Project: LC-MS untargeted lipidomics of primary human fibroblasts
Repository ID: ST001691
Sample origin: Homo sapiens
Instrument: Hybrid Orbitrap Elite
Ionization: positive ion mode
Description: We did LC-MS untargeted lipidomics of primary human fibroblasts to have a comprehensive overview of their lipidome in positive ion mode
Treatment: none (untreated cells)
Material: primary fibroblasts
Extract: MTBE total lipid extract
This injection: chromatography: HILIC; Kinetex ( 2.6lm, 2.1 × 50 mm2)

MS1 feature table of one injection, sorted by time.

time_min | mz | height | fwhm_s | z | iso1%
6.84 | 284.207 | 5.1e3 | 12 | - | -
6.84 | 612.181 | 5.0e3 | 15 | - | -
6.84 | 484.384 | 4.5e3 | 10 | - | -
6.84 | 340.269 | 3.7e3 | 10 | - | -
6.85 | 349.003 | 1.1e4 | 5 | - | -
6.86 | 252.997 | 5.1e3 | 6 | - | -
6.86 | 284.171 | 4.3e3 | 6 | - | -
6.88 | 221.075 | 5.2e3 | 7 | - | -
6.88 | 270.279 | 5.0e3 | 16 | - | -
6.88 | 298.274 | 4.9e3 | 20 | - | -
6.88 | 392.373 | 4.5e3 | 6 | - | -
6.88 | 458.311 | 4.0e3 | 5 | - | -
6.88 | 498.415 | 4.0e3 | 7 | - | -
6.88 | 329.232 | 3.3e3 | 8 | - | -
6.88 | 213.123 | 2.2e3 | 9 | - | -
6.89 | 363.293 | 1.1e4 | 7 | - | -
6.89 | 396.314 | 8.4e3 | 16 | - | -
6.89 | 366.264 | 7.2e3 | 20 | - | -
6.89 | 667.643 | 6.0e3 | 9 | - | -
6.90 | 834.238 | 6.4e3 | 24 | - | -
6.90 | 423.294 | 5.3e3 | 8 | - | -
6.90 | 331.168 | 3.4e3 | 5 | - | -
6.92 | 408.245 | 1.8e4 | 13 | - | -
6.92 | 405.264 | 9.4e3 | 11 | - | -
6.92 | 450.341 | 5.1e3 | 14 | - | -
6.92 | 255.196 | 4.3e3 | 22 | - | -
6.93 | 389.251 | 1.3e4 | 10 | - | -
6.93 | 224.186 | 5.9e3 | 16 | - | -
6.93 | 513.837 | 3.8e3 | 10 | - | -
6.95 | 206.243 | 1.3e4 | 27 | - | -
6.95 | 374.063 | 8.6e3 | 63 | - | -
6.95 | 450.322 | 6.0e3 | 12 | - | -
6.95 | 876.802 | 4.3e3 | 16 | - | -
6.95 | 364.296 | 4.1e3 | 8 | - | -
6.96 | 287.078 | 1.3e4 | 9 | - | -
6.96 | 286.958 | 1.1e4 | 26 | - | -
6.96 | 228.232 | 6.2e3 | 9 | - | -
6.96 | 249.170 | 5.8e3 | 10 | - | -
6.96 | 822.755 | 4.3e3 | 12 | - | -
6.97 | 373.220 | 1.9e4 | 13 | - | -
